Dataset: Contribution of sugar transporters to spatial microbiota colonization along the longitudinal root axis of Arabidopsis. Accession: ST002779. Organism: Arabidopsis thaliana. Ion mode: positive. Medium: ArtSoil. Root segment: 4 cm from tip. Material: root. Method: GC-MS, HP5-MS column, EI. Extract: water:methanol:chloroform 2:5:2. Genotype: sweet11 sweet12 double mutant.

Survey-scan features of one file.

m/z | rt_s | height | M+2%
216.1 | 1435 | 3.5e3 | -
183.1 | 1435 | 3.2e3 | -
178.1 | 1435 | 2.8e3 | -
186.0 | 1435 | 2.8e3 | -
342.1 | 1435 | 2.8e3 | -
89.0 | 1435 | 2.7e3 | -
484.4 | 1435 | 2.7e3 | -
190.1 | 1435 | 2.6e3 | -
188.1 | 1435 | 2.6e3 | -
243.1 | 1435 | 2.5e3 | -
328.1 | 1435 | 2.5e3 | -
485.4 | 1435 | 2.4e3 | -
289.2 | 1435 | 2.1e3 | -
299.1 | 1435 | 2.1e3 | -
167.0 | 1435 | 2.0e3 | -
198.1 | 1435 | 2.0e3 | -
315.1 | 1435 | 1.9e3 | -
68.1 | 1435 | 1.9e3 | -
154.0 | 1435 | 1.8e3 | -
194.0 | 1435 | 1.8e3 | -
220.0 | 1435 | 1.5e3 | -
65.0 | 1435 | 1.5e3 | -
370.3 | 1435 | 1.4e3 | -
212.1 | 1435 | 1.3e3 | -
236.1 | 1435 | 1.3e3 | -
199.1 | 1436 | 8.2e3 | -
185.1 | 1436 | 7.0e3 | -
197.1 | 1436 | 5.6e3 | -
231.2 | 1436 | 4.4e3 | -
367.3 | 1436 | 3.3e3 | -
101.0 | 1436 | 3.3e3 | -
211.1 | 1436 | 2.8e3 | -
70.1 | 1436 | 2.7e3 | -
353.3 | 1436 | 2.2e3 | -
285.1 | 1436 | 1.4e3 | -
369.3 | 1436 | 1.8e3 | -
271.1 | 1436 | 1.5e3 | -
152.0 | 1436 | 1.4e3 | -
166.0 | 1436 | 1.5e3 | -
67.0 | 1440 | 2.2e3 | -
